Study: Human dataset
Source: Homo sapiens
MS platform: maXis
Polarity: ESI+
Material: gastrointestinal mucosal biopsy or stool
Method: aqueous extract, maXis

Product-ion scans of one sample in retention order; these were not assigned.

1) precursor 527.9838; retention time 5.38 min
"m/z (Th)","I(rel) (%)"
"102.0702","47"
"124.0832","44"
"133.0896","100"
"144.0809","38"
"146.0990","22"
"155.1029","10"
"166.0924","9"
"168.1130","11"
"177.1169","67"
"190.1254","8"
"221.1440","12"
"349.1963","13"
"393.2204","12"
"525.3003","13"

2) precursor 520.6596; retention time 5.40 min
"m/z (Th)","I(rel) (%)"
"102.0697","54"
"111.0750","10"
"117.0901","8"
"124.0828","41"
"131.0684","8"
"133.0887","100"
"134.0942","10"
"144.0789","9"
"146.0960","22"
"155.1024","10"
"168.1128","9"
"177.1159","60"
"178.1187","7"
"221.1455","7"

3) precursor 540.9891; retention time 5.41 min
"m/z (Th)","I(rel) (%)"
"102.0695","25"
"124.0812","27"
"133.0888","100"
"134.0927","10"
"144.0797","44"
"146.0971","25"
"155.1018","22"
"166.0944","20"
"168.1115","11"
"174.0789","11"
"177.1160","73"
"188.1067","10"
"221.1460","21"
"481.2720","9"

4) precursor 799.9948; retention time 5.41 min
"m/z (Th)","I(rel) (%)"
"104.0546","23"
"110.0727","31"
"120.0835","96"
"129.1055","63"
"133.0892","36"
"136.0786","100"
"166.0901","50"
"177.1163","22"
"230.1188","18"
"238.1264","23"
"292.0844","21"
"305.1060","27"
"408.1200","19"
"465.1435","23"

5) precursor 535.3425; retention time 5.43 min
"m/z (Th)","I(rel) (%)"
"102.0706","54"
"111.0760","6"
"124.0850","27"
"131.0739","5"
"133.0909","100"
"134.0939","9"
"144.0836","7"
"146.0987","24"
"155.1053","20"
"168.1138","5"
"175.1002","5"
"177.1179","48"
"178.1213","5"
"221.1469","13"

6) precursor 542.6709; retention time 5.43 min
"m/z (Th)","I(rel) (%)"
"102.0711","46"
"124.0843","26"
"133.0907","100"
"134.0936","9"
"144.0816","25"
"146.0985","18"
"155.1036","22"
"166.0954","12"
"168.1127","10"
"177.1182","55"
"221.1456","10"
"349.1926","9"
"437.2576","10"
"525.3009","10"

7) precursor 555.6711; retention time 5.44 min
"m/z (Th)","I(rel) (%)"
"102.0732","19"
"124.0843","27"
"133.0904","100"
"144.0820","65"
"146.0972","18"
"155.1039","16"
"166.0960","67"
"174.0785","16"
"177.1184","88"
"178.1230","14"
"188.1100","18"
"221.1470","27"
"233.0779","14"
"277.1033","26"

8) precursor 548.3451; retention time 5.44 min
"m/z (Th)","I(rel) (%)"
"102.0710","40"
"124.0853","25"
"131.0738","13"
"133.0905","100"
"134.0935","12"
"144.0820","38"
"146.0997","25"
"152.0642","12"
"155.1033","18"
"166.0955","18"
"177.1187","76"
"178.1247","13"
"188.1119","15"
"221.1473","13"

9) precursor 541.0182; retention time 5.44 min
"m/z (Th)","I(rel) (%)"
"102.0710","40"
"117.0934","12"
"124.0863","41"
"133.0907","100"
"134.0960","15"
"144.0831","23"
"146.1017","24"
"155.1043","17"
"166.0964","22"
"177.1192","82"
"221.1455","17"
"393.2265","16"
"481.2807","18"
"525.3038","15"

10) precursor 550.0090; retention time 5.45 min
"m/z (Th)","I(rel) (%)"
"102.0690","63"
"117.0940","6"
"124.0826","31"
"131.0673","8"
"133.0883","100"
"134.0906","9"
"144.0797","6"
"146.0962","13"
"155.1013","18"
"166.0940","9"
"177.1157","45"
"178.1196","6"
"196.0877","7"
"221.1440","6"

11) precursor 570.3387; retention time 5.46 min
"m/z (Th)","I(rel) (%)"
"133.0877","100"
"138.0346","23"
"144.0792","92"
"160.0488","20"
"166.0942","55"
"175.0899","18"
"177.1152","83"
"188.1067","37"
"210.1197","18"
"218.1039","17"
"221.1449","24"
"232.1320","21"
"233.0754","16"
"419.2308","17"

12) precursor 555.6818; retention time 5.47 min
"m/z (Th)","I(rel) (%)"
"102.0689","31"
"124.0827","23"
"131.0708","9"
"133.0882","100"
"144.0804","33"
"146.0979","34"
"155.1030","17"
"166.0928","17"
"168.1096","11"
"177.1151","61"
"221.1436","14"
"437.2443","12"
"481.2744","10"
"523.2731","9"

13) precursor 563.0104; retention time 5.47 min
"m/z (Th)","I(rel) (%)"
"102.0694","16"
"124.0826","20"
"133.0879","100"
"137.0641","9"
"144.0779","24"
"146.0948","16"
"155.1037","13"
"166.0928","18"
"174.0785","10"
"177.1151","60"
"188.1064","12"
"199.0988","11"
"210.1212","11"
"221.1433","20"

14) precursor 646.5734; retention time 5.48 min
"m/z (Th)","I(rel) (%)"
"110.0699","62"
"120.0801","44"
"129.1014","17"
"130.0864","19"
"136.0764","100"
"147.1134","24"
"181.1025","25"
"209.1018","18"
"248.1606","35"
"266.1248","24"
"337.2018","24"
"365.1955","25"
"446.2580","47"
"622.2937","28"

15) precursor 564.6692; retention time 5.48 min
"m/z (Th)","I(rel) (%)"
"102.0668","33"
"111.0734","5"
"124.0804","37"
"131.0679","7"
"133.0854","100"
"134.0897","9"
"144.0765","6"
"146.0940","20"
"155.0972","16"
"175.0953","4"
"177.1123","52"
"221.1389","14"
"265.1667","6"
"525.2890","4"

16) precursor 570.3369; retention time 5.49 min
"m/z (Th)","I(rel) (%)"
"102.0671","32"
"124.0802","27"
"133.0856","100"
"144.0760","42"
"146.0926","24"
"155.0975","21"
"166.0900","20"
"168.1066","11"
"175.0969","14"
"177.1116","68"
"188.1029","15"
"221.1395","17"
"393.2110","14"
"481.2628","14"

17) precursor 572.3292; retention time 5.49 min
"m/z (Th)","I(rel) (%)"
"102.0669","35"
"124.0803","47"
"133.0853","100"
"144.0769","36"
"146.0930","19"
"155.0983","12"
"166.0875","10"
"168.1080","10"
"177.1117","58"
"188.1002","8"
"221.1369","18"
"393.2108","8"
"525.2893","9"
"570.3108","11"

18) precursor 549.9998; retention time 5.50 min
"m/z (Th)","I(rel) (%)"
"102.0664","51"
"111.0695","17"
"117.0924","12"
"124.0811","51"
"133.0859","100"
"144.0799","20"
"147.0968","13"
"155.0989","21"
"167.0929","13"
"168.1068","13"
"177.1093","49"
"221.1327","28"
"388.0010","15"
"443.4837","13"

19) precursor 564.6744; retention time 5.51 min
"m/z (Th)","I(rel) (%)"
"102.0666","41"
"111.0723","7"
"124.0800","41"
"131.0680","7"
"133.0863","100"
"134.0901","9"
"144.0785","6"
"146.0927","21"
"155.0988","16"
"159.1034","6"
"168.1100","6"
"177.1125","48"
"188.1036","5"
"221.1383","7"

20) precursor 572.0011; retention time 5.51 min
"m/z (Th)","I(rel) (%)"
"102.0654","40"
"124.0793","43"
"133.0855","100"
"144.0760","35"
"146.0935","23"
"155.0977","16"
"166.0882","17"
"177.1130","74"
"188.1013","16"
"221.1391","11"
"393.2104","19"
"525.2968","15"
"569.3192","11"
"569.9805","11"

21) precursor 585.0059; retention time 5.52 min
"m/z (Th)","I(rel) (%)"
"102.0663","24"
"124.0803","27"
"133.0858","100"
"144.0763","31"
"146.0929","17"
"155.1003","14"
"166.0913","25"
"168.1064","10"
"177.1123","79"
"188.1052","11"
"221.1371","13"
"349.1863","10"
"525.2879","11"
"569.3152","15"

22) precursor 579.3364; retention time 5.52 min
"m/z (Th)","I(rel) (%)"
"102.0668","56"
"111.0719","6"
"124.0802","40"
"133.0858","100"
"134.0902","11"
"144.0771","8"
"146.0932","23"
"155.0993","20"
"166.0899","6"
"168.1074","6"
"175.0970","6"
"177.1110","43"
"221.1384","10"
"239.1473","5"

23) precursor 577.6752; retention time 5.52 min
"m/z (Th)","I(rel) (%)"
"102.0674","43"
"111.0711","9"
"117.0903","5"
"124.0803","43"
"133.0852","100"
"134.0878","11"
"144.0777","6"
"146.0931","24"
"155.0986","13"
"166.0909","10"
"168.1062","7"
"175.0950","10"
"177.1117","51"
"221.1381","8"

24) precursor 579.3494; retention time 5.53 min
"m/z (Th)","I(rel) (%)"
"102.0663","54"
"111.0732","9"
"117.0911","10"
"124.0813","43"
"131.0706","10"
"133.0854","100"
"134.0880","11"
"144.0742","11"
"146.0936","21"
"155.0993","25"
"168.1080","6"
"177.1101","54"
"178.1129","5"
"221.1384","12"

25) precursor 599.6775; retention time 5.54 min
"m/z (Th)","I(rel) (%)"
"102.0670","29"
"124.0808","35"
"133.0862","100"
"134.0891","12"
"144.0768","52"
"146.0927","27"
"155.0998","21"
"166.0898","32"
"175.0998","11"
"177.1116","58"
"188.1024","18"
"210.1160","15"
"221.1391","24"
"331.1743","12"

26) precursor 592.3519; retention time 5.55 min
"m/z (Th)","I(rel) (%)"
"102.0670","39"
"113.0592","5"
"124.0806","30"
"131.0665","7"
"133.0852","100"
"134.0888","7"
"144.0771","13"
"146.0942","16"
"155.0986","18"
"166.0869","10"
"175.0944","6"
"177.1119","53"
"199.1242","5"
"221.1387","10"

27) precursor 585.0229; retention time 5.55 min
"m/z (Th)","I(rel) (%)"
"102.0681","50"
"124.0806","29"
"129.1000","14"
"133.0865","100"
"144.0766","27"
"146.0929","22"
"166.0893","27"
"177.1116","62"
"188.1018","15"
"221.1391","18"
"239.1577","20"
"265.1622","17"
"308.1674","19"
"419.2308","15"

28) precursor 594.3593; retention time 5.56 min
"m/z (Th)","I(rel) (%)"
"102.0672","55"
"111.0720","6"
"117.0906","8"
"124.0809","37"
"131.0716","7"
"133.0861","100"
"134.0907","6"
"144.0753","6"
"146.0933","14"
"155.1002","24"
"168.1078","7"
"175.0940","8"
"177.1118","60"
"199.1223","8"

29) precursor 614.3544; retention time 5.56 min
"m/z (Th)","I(rel) (%)"
"102.0674","27"
"124.0779","31"
"133.0858","100"
"144.0756","78"
"146.0933","24"
"151.0576","19"
"155.0982","26"
"161.0468","19"
"166.0906","68"
"177.1118","99"
"188.1024","33"
"210.1190","36"
"221.1391","23"
"254.1418","20"

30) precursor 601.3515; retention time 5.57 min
"m/z (Th)","I(rel) (%)"
"102.0675","25"
"124.0810","35"
"133.0860","100"
"134.0877","11"
"144.0761","30"
"146.0930","22"
"155.0990","17"
"166.0895","27"
"177.1126","61"
"188.1043","16"
"199.1255","13"
"221.1373","17"
"437.2393","15"
"481.2569","14"

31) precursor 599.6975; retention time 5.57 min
"m/z (Th)","I(rel) (%)"
"102.0666","41"
"124.0812","42"
"133.0858","100"
"144.0774","45"
"146.0917","32"
"155.0983","16"
"166.0923","32"
"168.1073","19"
"177.1115","99"
"221.1386","18"
"243.1251","16"
"393.2176","13"
"419.2204","15"
"437.2398","14"

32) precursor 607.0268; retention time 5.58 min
"m/z (Th)","I(rel) (%)"
"102.0666","47"
"111.0707","7"
"124.0809","48"
"131.0683","10"
"133.0860","100"
"134.0879","14"
"144.0760","15"
"146.0934","24"
"155.0994","29"
"166.0885","13"
"168.1041","10"
"177.1112","69"
"188.0995","8"
"221.1358","20"

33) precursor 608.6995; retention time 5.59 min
"m/z (Th)","I(rel) (%)"
"102.0662","34"
"113.0585","8"
"124.0803","30"
"131.0685","10"
"133.0850","100"
"134.0883","13"
"144.0771","7"
"146.0935","23"
"155.0986","15"
"168.1049","5"
"177.1107","40"
"188.1051","5"
"203.1326","5"
"221.1377","18"

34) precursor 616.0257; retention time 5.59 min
"m/z (Th)","I(rel) (%)"
"102.0674","27"
"124.0801","18"
"133.0844","100"
"134.0924","14"
"144.0774","26"
"146.0918","37"
"155.0985","21"
"166.0896","16"
"168.1059","15"
"175.0964","13"
"177.1112","46"
"188.1031","11"
"221.1364","12"
"614.3391","11"

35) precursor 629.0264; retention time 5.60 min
"m/z (Th)","I(rel) (%)"
"102.0653","49"
"124.0784","21"
"133.0848","100"
"134.0899","22"
"144.0770","66"
"146.0910","22"
"152.0543","15"
"155.0985","15"
"166.0898","48"
"177.1119","91"
"188.1028","40"
"221.1365","39"
"232.1256","23"
"613.3206","14"

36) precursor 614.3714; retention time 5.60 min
"m/z (Th)","I(rel) (%)"
"102.0656","29"
"117.0885","17"
"124.0804","24"
"133.0838","100"
"134.0868","21"
"144.0765","31"
"146.0919","25"
"166.0905","24"
"175.0938","15"
"177.1120","47"
"178.1180","16"
"188.1048","18"
"210.1165","14"
"221.1379","18"

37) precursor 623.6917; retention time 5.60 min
"m/z (Th)","I(rel) (%)"
"133.0858","4"
"177.1117","3"
"393.9679","3"
"413.9742","2"
"455.9850","3"
"475.9910","4"
"477.9861","6"
"540.0036","14"
"558.0153","5"
"622.0272","100"

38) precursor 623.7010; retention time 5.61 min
"m/z (Th)","I(rel) (%)"
"133.0846","4"
"331.9491","3"
"393.9669","3"
"413.9716","3"
"415.9671","3"
"455.9827","3"
"475.9867","5"
"477.9836","6"
"539.9989","14"
"541.0009","2"
"558.0103","5"
"622.0215","100"

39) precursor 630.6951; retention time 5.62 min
"m/z (Th)","I(rel) (%)"
"102.0659","58"
"124.0787","35"
"133.0843","86"
"144.0749","39"
"155.0925","32"
"166.0878","50"
"177.1113","100"
"178.1139","16"
"204.0726","16"
"210.1118","16"
"221.1339","34"
"305.1529","24"
"349.1773","16"
"435.2076","16"

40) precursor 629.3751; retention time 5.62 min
"m/z (Th)","I(rel) (%)"
"102.0658","25"
"111.0728","10"
"124.0782","21"
"131.0668","11"
"133.0842","100"
"144.0737","35"
"146.0900","29"
"155.0947","22"
"166.0882","18"
"177.1108","72"
"178.1122","14"
"221.1386","24"
"265.1552","11"
"349.1852","11"

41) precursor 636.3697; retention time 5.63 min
"m/z (Th)","I(rel) (%)"
"102.0652","50"
"124.0788","52"
"131.0582","11"
"133.0840","100"
"144.0757","45"
"146.0931","38"
"155.0961","24"
"159.0989","14"
"166.0857","24"
"175.0914","12"
"177.1089","76"
"188.0997","27"
"221.1368","20"
"232.1292","14"

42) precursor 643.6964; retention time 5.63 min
"m/z (Th)","I(rel) (%)"
"102.0668","57"
"124.0785","44"
"133.0842","100"
"144.0741","74"
"146.0919","19"
"166.0898","53"
"177.1117","85"
"190.1152","17"
"210.1118","17"
"221.1325","28"
"391.1853","16"
"393.2032","21"
"582.0109","21"
"602.0118","19"

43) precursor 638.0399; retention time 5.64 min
"m/z (Th)","I(rel) (%)"
"102.0661","52"
"111.0699","8"
"124.0784","34"
"131.0671","6"
"133.0832","100"
"134.0875","11"
"137.0596","6"
"146.0901","25"
"155.0977","27"
"166.0845","10"
"168.1017","7"
"177.1089","46"
"283.1712","8"
"602.0107","7"

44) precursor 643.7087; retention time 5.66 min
"m/z (Th)","I(rel) (%)"
"102.0659","47"
"117.0938","17"
"124.0775","46"
"133.0824","100"
"136.0690","22"
"144.0741","62"
"146.0902","22"
"155.0927","21"
"166.0860","54"
"172.0650","17"
"177.1081","42"
"190.1191","22"
"221.1380","18"
"602.0219","24"

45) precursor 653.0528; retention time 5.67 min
"m/z (Th)","I(rel) (%)"
"102.0663","55"
"124.0792","48"
"131.0683","14"
"133.0839","100"
"137.0583","14"
"144.0746","20"
"146.0937","30"
"152.0550","12"
"155.0959","21"
"177.1096","48"
"199.1250","10"
"210.1091","12"
"221.1314","9"
"239.1330","9"

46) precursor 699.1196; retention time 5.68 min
"m/z (Th)","I(rel) (%)"
"110.0685","100"
"120.0783","61"
"129.1008","57"
"136.0750","81"
"169.0934","55"
"173.1227","74"
"181.1050","52"
"187.1039","48"
"201.1193","50"
"209.0971","63"
"280.1357","57"
"298.1349","48"
"393.2205","79"
"506.2927","65"

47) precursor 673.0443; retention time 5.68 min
"m/z (Th)","I(rel) (%)"
"102.0652","42"
"124.0777","18"
"133.0835","100"
"144.0762","34"
"155.0947","29"
"159.0884","20"
"166.0878","36"
"177.1112","55"
"188.1070","15"
"210.1167","24"
"221.1327","38"
"265.1563","17"
"283.1738","14"
"393.2221","23"

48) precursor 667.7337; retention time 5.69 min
"m/z (Th)","I(rel) (%)"
"102.0683","54"
"124.0794","22"
"129.1036","14"
"131.0752","18"
"133.0851","100"
"144.0789","14"
"146.0940","47"
"155.0998","19"
"166.0861","14"
"168.1020","15"
"177.1082","33"
"190.1147","17"
"613.3443","16"
"622.0269","77"

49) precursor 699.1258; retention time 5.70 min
"m/z (Th)","I(rel) (%)"
"110.0720","35"
"120.0792","100"
"133.0867","41"
"136.0725","56"
"159.1090","50"
"169.0945","54"
"173.1294","34"
"187.1086","40"
"197.1237","32"
"201.1177","72"
"251.1477","51"
"280.1349","37"
"393.2178","51"
"506.3060","35"

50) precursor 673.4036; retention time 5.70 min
"m/z (Th)","I(rel) (%)"
"102.0665","45"
"110.0712","24"
"129.1053","27"
"131.0721","35"
"133.0865","100"
"134.0854","33"
"144.0737","76"
"146.0906","48"
"155.1024","36"
"159.0996","27"
"166.0910","26"
"168.1072","27"
"177.1106","50"
"210.1239","26"

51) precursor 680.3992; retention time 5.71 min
"m/z (Th)","I(rel) (%)"
"102.0664","26"
"104.0536","15"
"115.0731","17"
"124.0772","32"
"129.1026","14"
"133.0556","16"
"133.0857","100"
"136.0768","16"
"144.0773","17"
"146.0927","24"
"166.0879","21"
"177.1119","40"
"188.0995","22"
"221.1320","13"

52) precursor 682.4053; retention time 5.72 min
"m/z (Th)","I(rel) (%)"
"102.0671","32"
"117.0903","27"
"124.0808","86"
"129.1014","34"
"133.0866","100"
"144.0771","45"
"146.0934","25"
"155.0938","36"
"159.1013","24"
"168.1030","40"
"177.1115","56"
"188.0944","23"
"188.1106","31"
"622.0176","26"

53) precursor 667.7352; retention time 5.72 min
"m/z (Th)","I(rel) (%)"
"102.0671","37"
"124.0750","22"
"133.0847","38"
"136.0755","20"
"152.0613","16"
"177.1068","21"
"297.1496","18"
"335.1830","20"
"393.2221","14"
"490.2585","14"
"540.0021","26"
"558.0100","16"
"622.0240","100"
"623.0291","20"

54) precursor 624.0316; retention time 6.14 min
"m/z (Th)","I(rel) (%)"
"331.9545","2"
"393.9701","3"
"413.9757","2"
"455.9884","3"
"475.9926","3"
"477.9885","7"
"540.0060","13"
"558.0184","5"
"622.0292","100"
"624.0355","3"

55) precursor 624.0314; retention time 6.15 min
"m/z (Th)","I(rel) (%)"
"331.9532","2"
"393.9696","3"
"413.9752","2"
"415.9736","2"
"455.9876","4"
"475.9922","2"
"477.9887","6"
"540.0052","12"
"541.0075","2"
"558.0187","4"
"622.0295","100"
"624.0323","4"

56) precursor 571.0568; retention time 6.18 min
"m/z (Th)","I(rel) (%)"
"110.0707","55"
"129.1023","57"
"142.1256","24"
"172.1144","60"
"197.1307","33"
"203.1047","37"
"215.1352","34"
"217.1354","100"
"231.0995","40"
"245.1327","27"
"266.1584","50"
"301.1301","32"
"310.1759","48"
"447.2292","27"

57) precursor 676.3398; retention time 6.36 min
"m/z (Th)","I(rel) (%)"
"104.0526","70"
"120.0798","29"
"129.1019","58"
"188.0702","93"
"189.0822","20"
"203.1216","23"
"205.0975","47"
"217.0826","47"
"242.1862","23"
"245.0944","100"
"316.1668","21"
"344.1647","46"
"364.1491","37"
"413.1862","19"

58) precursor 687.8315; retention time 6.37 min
"m/z (Th)","I(rel) (%)"
"104.0519","43"
"120.0817","43"
"129.0969","64"
"159.0894","38"
"188.0697","88"
"205.0944","36"
"217.0928","28"
"240.1021","27"
"245.0958","100"
"246.1018","27"
"276.1368","33"
"318.1600","31"
"426.1856","30"
"540.0049","27"

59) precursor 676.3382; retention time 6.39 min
"m/z (Th)","I(rel) (%)"
"104.0527","80"
"120.0809","24"
"129.1012","82"
"146.0567","24"
"159.0924","28"
"188.0717","87"
"205.0963","60"
"217.0836","35"
"245.0935","100"
"316.1594","30"
"344.1633","46"
"364.1487","31"
"532.2854","27"
"542.2347","33"

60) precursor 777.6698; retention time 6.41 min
"m/z (Th)","I(rel) (%)"
"120.0782","100"
"129.1007","59"
"136.0740","31"
"159.0879","31"
"169.1311","24"
"173.1214","28"
"185.1645","22"
"186.0900","25"
"201.1253","31"
"209.1048","33"
"213.0912","22"
"280.1360","23"
"482.2372","23"
"501.2683","24"
